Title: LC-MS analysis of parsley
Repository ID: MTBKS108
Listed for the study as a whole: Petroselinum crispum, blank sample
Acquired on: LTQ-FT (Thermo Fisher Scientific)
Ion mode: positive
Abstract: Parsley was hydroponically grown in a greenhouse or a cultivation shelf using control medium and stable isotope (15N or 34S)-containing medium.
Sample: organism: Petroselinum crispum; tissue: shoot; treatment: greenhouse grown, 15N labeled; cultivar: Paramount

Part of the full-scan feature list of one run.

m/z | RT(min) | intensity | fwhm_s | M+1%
366.2117 | 26.78 | 3.3e4 | 15 | -
307.0970 | 26.78 | 2.1e4 | 29 | -
289.0693 | 26.78 | 1.9e4 | 60 | -
303.0839 | 26.78 | 1.9e4 | 47 | -
223.0863 | 26.78 | 1.8e4 | 15 | -
398.2009 | 26.78 | 1.3e4 | 29 | -
347.1693 | 26.78 | 1.3e4 | 32 | -
282.1543 | 26.83 | 1.3e5 | 32 | -
443.1750 | 26.83 | 2.2e4 | 29 | -
424.1802 | 26.90 | 3.1e4 | 24 | -
315.1489 | 26.90 | 1.5e4 | 65 | -
542.1148 | 26.98 | 1.7e5 | 18 | -
298.1491 | 26.98 | 6.0e4 | 40 | -
312.1646 | 26.98 | 5.0e4 | 21 | -
333.0945 | 26.98 | 1.7e4 | 18 | -
295.1384 | 26.98 | 1.6e4 | 21 | -
210.1333 | 26.98 | 1.5e4 | 18 | -
348.1287 | 27.06 | 2.1e4 | 17 | -
411.1253 | 27.13 | 3.1e4 | 28 | -
403.1361 | 27.13 | 3.1e4 | 48 | -
385.1697 | 27.13 | 2.8e4 | 29 | -
402.1967 | 27.13 | 2.6e4 | 29 | -
418.2274 | 27.13 | 2.2e4 | 16 | -
557.1839 | 27.13 | 2.0e4 | 22 | -
353.1570 | 27.18 | 2.1e4 | 34 | -
370.1858 | 27.18 | 1.5e4 | 52 | -
364.1962 | 27.25 | 3.4e4 | 16 | -
314.1439 | 27.29 | 1.6e5 | 53 | -
310.1857 | 27.35 | 1.9e4 | 27 | -
289.0706 | 27.39 | 4.3e4 | 13 | -
416.1759 | 27.39 | 2.4e4 | 60 | -
429.1920 | 27.39 | 1.8e4 | 54 | -
237.1102 | 27.39 | 1.2e4 | 13 | -
545.1272 | 27.45 | 2.2e4 | 13 | -
530.2438 | 27.45 | 2.2e4 | 18 | -
307.1335 | 27.51 | 1.6e4 | 18 | -
297.1538 | 27.51 | 1.5e4 | 43 | -
604.2307 | 27.61 | 2.7e4 | 30 | -
477.1085 | 27.61 | 2.4e4 | 12 | -
715.2608 | 27.61 | 2.3e4 | 27 | -
